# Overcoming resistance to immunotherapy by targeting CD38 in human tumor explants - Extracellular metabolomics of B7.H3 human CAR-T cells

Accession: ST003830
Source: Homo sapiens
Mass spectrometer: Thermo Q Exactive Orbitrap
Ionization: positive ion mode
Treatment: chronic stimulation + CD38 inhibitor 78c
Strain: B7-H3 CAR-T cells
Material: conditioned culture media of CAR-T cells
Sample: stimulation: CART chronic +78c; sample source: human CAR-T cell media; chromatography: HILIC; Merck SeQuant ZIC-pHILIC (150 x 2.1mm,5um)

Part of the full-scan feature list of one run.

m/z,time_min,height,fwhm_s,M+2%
336.177,7.17,2.4e5,7,-
112.040,7.17,2.3e5,16,-
84.045,7.19,1.6e6,13,-
242.102,7.19,9.5e5,12,-
300.105,7.19,8.5e5,13,-
232.118,7.19,7.3e5,13,-
214.119,7.19,6.4e5,13,-
151.050,7.19,5.9e5,8,-
214.107,7.19,5.1e5,8,-
221.092,7.19,5.0e5,19,-
382.097,7.19,4.6e5,12,-
224.039,7.19,4.0e5,13,-
169.061,7.19,3.4e5,14,-
133.061,7.19,3.1e5,12,-
307.115,7.19,2.8e5,12,-
205.064,7.19,2.5e5,24,-
88.039,7.19,2.3e5,13,-
174.113,7.19,2.3e5,7,-
304.120,7.19,2.3e5,13,-
198.043,7.19,2.2e5,14,-
127.050,7.21,2.2e6,9,-
170.118,7.21,8.4e5,15,-
90.055,7.21,6.4e5,17,-
85.029,7.21,6.1e5,9,-
183.077,7.21,5.8e5,10,-
216.123,7.21,3.7e5,14,-
168.069,7.21,2.8e5,30,-
184.061,7.21,2.5e5,9,-
112.076,7.21,2.2e5,5,-
215.103,7.23,4.8e5,13,-
257.125,7.23,4.6e5,13,-
245.125,7.25,2.0e6,17,-
156.102,7.25,1.8e6,12,-
198.113,7.25,3.7e5,55,-
354.202,7.25,3.5e5,24,-
121.063,7.25,3.2e5,12,-
175.072,7.25,2.1e5,8,-
116.103,7.27,2.2e6,6,-
187.108,7.27,5.3e5,15,-
186.088,7.27,5.1e5,13,-
288.119,7.27,3.7e5,13,-
231.077,7.27,3.6e5,15,-
219.019,7.27,3.4e5,19,-
146.118,7.27,3.1e5,6,-
327.158,7.29,1.1e6,24,-
237.196,7.30,4.8e5,19,-
245.150,7.32,1.1e6,16,-
310.113,7.32,4.2e5,15,-
160.035,7.34,1.2e6,13,-
231.134,7.36,8.5e5,12,-
297.080,7.36,3.0e5,5,-
778.515,7.36,2.6e5,14,-
138.053,7.38,3.4e5,8,-
220.093,7.38,2.8e5,9,-
116.083,7.40,1.1e6,14,-
121.088,7.40,4.4e5,14,-
343.259,7.40,2.1e5,20,-
332.095,7.40,2.0e5,19,-
122.080,7.42,1.1e6,10,-
194.048,7.42,5.1e5,20,-
133.032,7.42,2.6e5,19,-
381.137,7.42,2.1e5,20,-
241.155,7.44,1.8e6,16,-
116.080,7.44,1.3e6,17,-
257.077,7.46,8.5e5,14,-
116.060,7.46,8.0e5,16,-
146.154,7.46,2.3e5,47,-
184.061,7.48,6.1e5,22,-
175.072,7.48,3.6e5,19,-
269.074,7.48,3.0e5,14,-
279.059,7.48,2.3e5,9,-
378.140,7.52,1.1e6,10,-
182.071,7.52,5.9e5,12,-
598.115,7.54,3.3e5,21,-
113.035,7.54,3.1e5,13,-
416.095,7.54,2.0e5,10,-
226.045,7.56,1.5e6,13,-
182.092,7.56,1.2e6,15,-
203.103,7.56,7.2e5,13,-
242.114,7.56,5.4e5,24,-
184.072,7.56,4.3e5,16,-
578.129,7.56,4.1e5,14,-
192.087,7.56,4.0e5,12,-
169.061,7.56,3.2e5,24,-
210.088,7.56,3.1e5,69,-
207.124,7.56,3.1e5,36,-
126.092,7.56,2.9e5,12,-
182.018,7.56,2.7e5,5,-
109.065,7.56,2.4e5,13,-
113.071,7.56,2.4e5,77,-
182.096,7.56,2.4e5,14,-
248.027,7.56,2.2e5,10,-
182.073,7.58,1.7e6,8,-
182.146,7.58,4.6e5,14,-
228.098,7.58,3.7e5,16,-
144.096,7.58,2.9e5,15,-
269.099,7.58,2.4e5,36,-
333.169,7.58,2.2e5,9,-
429.101,7.58,2.1e5,8,-
115.039,7.59,6.6e5,19,-
171.090,7.59,5.4e5,14,-
257.090,7.59,3.4e5,16,-
152.082,7.59,3.1e5,31,-
160.076,7.59,2.6e5,14,-
125.090,7.59,2.5e5,14,-
77.039,7.59,2.4e5,6,-
191.105,7.61,1.3e6,12,-
183.078,7.61,1.1e6,12,-
223.108,7.61,9.9e5,14,-
127.076,7.61,8.1e5,16,-
366.116,7.61,7.7e5,14,-
91.054,7.61,7.0e5,14,-
206.081,7.61,5.2e5,14,-
107.049,7.61,4.6e5,12,-
95.049,7.61,3.3e5,13,-
154.050,7.61,2.7e5,28,-
160.108,7.61,2.6e5,12,-
308.113,7.61,2.4e5,27,-
137.073,7.61,2.4e5,10,-
619.093,7.61,2.4e5,9,-
121.065,7.63,2.0e6,14,-
187.072,7.63,1.3e6,17,-
597.113,7.63,1.1e6,17,-
152.048,7.63,8.8e5,140,-
100.076,7.63,6.2e5,17,-
184.108,7.63,5.5e5,21,-
285.058,7.63,5.2e5,26,-
164.071,7.63,4.7e5,14,-
420.213,7.63,4.2e5,13,-
103.054,7.63,4.1e5,13,-
246.069,7.63,3.1e5,16,-
173.082,7.63,2.7e5,12,-
268.093,7.63,2.6e5,21,-
140.082,7.63,2.4e5,45,-
154.086,7.63,2.3e5,67,-
219.134,7.63,2.1e5,13,-
150.076,7.65,1.5e6,19,-
444.150,7.65,1.2e6,12,-
137.060,7.65,1.1e6,12,-
126.103,7.65,8.6e5,14,-
273.108,7.65,7.2e5,23,-
136.081,7.65,4.6e5,9,-
367.050,7.65,4.1e5,16,-
168.069,7.65,3.4e5,68,-
218.085,7.65,3.2e5,20,-
260.059,7.65,3.1e5,13,-
109.076,7.65,2.8e5,20,-
191.111,7.65,2.8e5,46,-
131.163,7.65,2.8e5,28,-
288.203,7.65,2.5e5,15,-
173.129,7.65,2.4e5,29,-
286.103,7.65,2.3e5,20,-
136.040,7.65,2.2e5,10,-
173.137,7.67,2.9e5,65,-
300.123,7.69,2.5e5,9,-
125.108,7.69,2.1e5,68,-
133.061,7.71,2.0e6,16,-
327.127,7.71,7.5e5,21,-
90.055,7.71,6.4e5,19,-
294.155,7.71,3.0e5,64,-
190.108,7.73,2.1e6,62,-
171.077,7.73,1.6e6,14,-
202.119,7.73,1.6e6,19,-
115.050,7.73,1.4e6,17,-
137.071,7.73,4.5e5,24,-
142.134,7.73,3.9e5,41,-
222.113,7.73,2.9e5,27,-
148.043,7.75,1.6e6,5,-
155.107,7.75,4.9e5,62,-
153.066,7.75,4.2e5,17,-
227.103,7.75,2.8e5,67,-
277.041,7.77,2.5e5,29,-
161.092,7.79,1.6e6,13,-
126.066,7.79,3.4e5,65,-
206.102,7.79,3.1e5,19,-
200.201,7.79,2.3e5,72,-
120.066,7.81,2.2e6,27,-
150.058,7.81,8.6e5,37,-
162.103,7.81,5.7e5,13,-
291.119,7.81,3.7e5,16,-
260.124,7.81,2.6e5,24,-
198.076,7.81,2.5e5,29,-
320.073,7.81,2.3e5,7,-
218.102,7.81,2.2e5,26,-
296.073,7.81,2.1e5,37,-
157.080,7.81,2.1e5,20,-
205.097,7.81,2.0e5,27,-
236.014,7.83,2.2e6,29,-
367.097,7.83,5.2e5,15,-
251.988,7.83,4.3e5,14,-
257.027,7.83,4.0e5,13,-
171.149,7.83,3.3e5,74,-
717.822,7.83,3.0e5,21,-
139.018,7.83,2.2e5,19,-
89.071,7.83,2.1e5,66,-
123.041,7.85,9.0e5,89,-
163.110,7.85,7.1e5,13,-
222.043,7.85,5.4e5,20,-
168.138,7.85,5.1e5,65,-
229.093,7.85,4.7e5,13,-
112.112,7.85,3.7e5,110,-
449.040,7.85,3.6e5,22,-
392.288,7.85,3.3e5,46,-
102.091,7.85,3.2e5,10,-
215.103,7.85,3.2e5,17,-
391.182,7.85,3.1e5,12,-
204.160,7.85,2.9e5,19,-
201.051,7.85,2.8e5,14,-
200.103,7.85,2.7e5,25,-
208.082,7.85,2.5e5,22,-
356.088,7.85,2.4e5,9,-
153.041,7.85,2.1e5,16,-
194.085,7.87,1.3e6,67,-
175.119,7.87,1.0e6,24,-
146.980,7.87,7.2e5,42,-
86.097,7.87,6.6e5,73,-
155.043,7.87,5.9e5,9,-
212.104,7.87,5.8e5,13,-
197.056,7.87,2.8e5,20,-
206.045,7.87,2.7e5,13,-
112.051,7.87,2.5e5,67,-
290.123,7.87,2.3e5,60,-
208.093,7.87,2.3e5,10,-
212.067,7.87,2.2e5,13,-
280.139,7.87,2.2e5,35,-
211.021,7.87,2.2e5,12,-
262.129,7.87,2.1e5,27,-
259.093,7.87,2.0e5,36,-
162.118,7.88,9.1e5,14,-
215.066,7.88,8.4e5,19,-
216.098,7.88,3.6e5,15,-
178.123,7.88,3.4e5,81,-
239.114,7.88,2.5e5,20,-
276.144,7.90,1.7e6,13,-
350.162,7.90,3.8e5,12,-
403.230,7.90,2.6e5,15,-
259.140,7.92,6.7e5,14,-
251.075,7.92,5.6e5,14,-
307.065,7.92,2.5e5,12,-
550.195,7.92,2.3e5,12,-
154.098,7.92,2.0e5,25,-
134.081,7.94,2.0e6,16,-
141.066,7.94,1.1e6,15,-
89.035,7.94,8.1e5,12,-
258.108,7.94,6.3e5,16,-
244.079,7.94,4.5e5,17,-
451.173,7.94,4.3e5,13,-
292.142,7.94,2.9e5,17,-
218.114,7.94,2.8e5,22,-
236.073,7.94,2.6e5,20,-
400.244,7.94,2.2e5,38,-
225.124,7.94,2.0e5,54,-
185.092,7.96,1.0e6,32,-
156.029,7.96,8.6e5,22,-
281.030,7.96,4.4e5,16,-
230.150,7.96,3.3e5,13,-
362.086,7.96,3.2e5,10,-
226.180,7.96,2.9e5,62,-
287.081,7.98,9.1e5,12,-
275.087,7.98,7.7e5,22,-
188.092,7.98,4.2e5,13,-
261.144,7.98,2.2e5,14,-
365.174,7.98,2.0e5,23,-
204.087,8.00,1.8e6,17,-
250.051,8.00,9.5e5,21,-
127.039,8.00,8.4e5,14,-
406.080,8.00,7.7e5,9,-
579.152,8.00,7.5e5,8,-
385.004,8.00,6.3e5,17,-
156.102,8.00,6.0e5,14,-
302.135,8.00,5.8e5,14,-
494.080,8.00,5.8e5,10,-
380.048,8.00,4.8e5,15,-
277.089,8.00,4.7e5,12,-
301.075,8.00,4.1e5,13,-
368.136,8.00,3.9e5,12,-
163.060,8.00,2.7e5,14,-
97.029,8.00,2.5e5,18,-
462.153,8.00,2.4e5,7,-
286.140,8.00,2.1e5,24,-
297.094,8.02,2.0e6,9,14
385.150,8.02,1.6e6,12,-
112.076,8.02,1.6e6,14,-
302.071,8.02,1.2e6,14,-
145.050,8.02,1.1e6,15,-
495.076,8.02,9.7e5,12,-
307.026,8.02,9.6e5,15,-
261.121,8.02,8.1e5,21,-
85.028,8.02,7.4e5,15,-
413.084,8.02,7.2e5,12,-
490.121,8.02,6.9e5,14,-
573.054,8.02,5.3e5,12,-
469.080,8.02,4.7e5,12,-
578.155,8.02,4.1e5,7,-
115.076,8.02,3.6e5,47,-
393.196,8.02,3.2e5,12,-
115.095,8.02,2.9e5,52,-
384.007,8.02,2.5e5,17,-
306.030,8.02,2.5e5,14,-
572.057,8.02,2.3e5,9,-
382.152,8.02,2.3e5,10,-
225.098,8.02,2.3e5,17,-
219.027,8.02,2.3e5,12,-
205.082,8.02,2.0e5,12,-
449.127,8.02,2.0e5,5,-
197.090,8.04,1.6e6,13,-
229.082,8.04,1.5e6,21,-
176.105,8.04,7.1e5,14,-
472.184,8.04,5.3e5,15,-
115.087,8.04,2.6e5,23,-
195.038,8.06,1.4e6,13,-
329.062,8.06,6.6e5,10,-
129.102,8.06,5.7e5,15,-
202.071,8.06,4.5e5,43,-
489.124,8.06,3.4e5,14,-
141.030,8.06,2.1e5,23,-
306.058,8.08,2.1e6,9,-
392.193,8.08,1.5e6,12,-
385.129,8.08,1.0e6,15,-
349.052,8.08,9.7e5,10,-
133.105,8.08,9.0e5,61,-
203.139,8.08,6.2e5,13,-
175.101,8.08,5.9e5,10,-
950.600,8.08,4.4e5,12,-
318.130,8.08,4.1e5,10,-
243.098,8.08,3.7e5,15,-
260.070,8.08,3.6e5,7,-
284.135,8.08,3.1e5,13,-
248.124,8.08,2.8e5,16,-
321.093,8.08,2.1e5,50,-
323.000,8.08,2.0e5,10,-
130.086,8.10,2.2e6,15,-
155.045,8.10,1.2e6,13,-
332.095,8.10,9.6e5,12,-
310.113,8.10,7.3e5,15,-
212.105,8.10,3.9e5,29,-
186.076,8.10,3.7e5,27,-
169.134,8.10,3.5e5,64,-
403.014,8.10,2.6e5,16,-
341.084,8.10,2.6e5,13,-
305.146,8.10,2.4e5,13,-
245.077,8.10,2.2e5,29,-
376.135,8.10,2.0e5,24,-
313.032,8.10,2.0e5,16,-
311.037,8.12,1.9e6,19,-
241.130,8.12,1.4e6,14,-
114.066,8.12,1.2e6,25,-
198.088,8.12,1.1e6,10,-
192.087,8.12,1.1e6,10,-
194.118,8.12,9.8e5,76,-
230.122,8.12,8.5e5,47,-
310.096,8.12,8.0e5,13,-
74.024,8.12,7.8e5,5,-
204.098,8.12,7.1e5,19,-
222.097,8.12,6.0e5,25,-
292.085,8.12,5.9e5,13,-
246.108,8.12,5.1e5,34,-
261.108,8.12,4.9e5,16,-
245.113,8.12,4.4e5,14,-
244.064,8.12,3.9e5,14,-
279.159,8.12,3.6e5,69,-
84.081,8.12,3.5e5,15,-
261.054,8.12,3.3e5,9,-
333.019,8.12,3.3e5,21,-
190.050,8.12,2.0e5,60,-
167.053,8.13,6.0e5,7,-
330.059,8.15,6.3e5,19,-
855.839,8.15,2.3e5,24,-
173.092,8.17,8.7e5,15,-
395.166,8.17,2.4e5,12,-
232.082,8.19,1.6e6,13,-
238.071,8.19,1.3e6,14,-
74.024,8.19,1.1e6,9,-
75.026,8.19,7.9e5,13,-
951.267,8.19,7.6e5,12,-
154.044,8.19,4.1e5,21,-
377.141,8.19,3.2e5,12,-
244.129,8.19,2.3e5,29,-
312.040,8.19,2.1e5,14,-
419.164,8.21,2.0e6,13,-
159.077,8.21,1.3e6,16,-
226.071,8.21,4.8e5,14,-
951.378,8.21,4.6e5,13,-
354.103,8.21,2.2e5,51,-
166.047,8.23,1.1e6,10,-
167.053,8.23,8.7e5,8,-
204.009,8.23,5.2e5,12,-
166.063,8.23,4.0e5,10,-
855.940,8.23,4.0e5,9,-
243.109,8.23,3.4e5,17,-
210.017,8.23,3.0e5,8,-
166.048,8.25,7.2e5,7,-
951.157,8.25,6.6e5,21,-
128.107,8.25,4.4e5,66,-
164.067,8.25,4.3e5,97,-
855.739,8.25,2.5e5,9,-
165.997,8.25,2.4e5,8,-
337.161,8.25,2.0e5,12,-
283.140,8.27,1.4e6,20,-
242.066,8.27,8.5e5,9,-
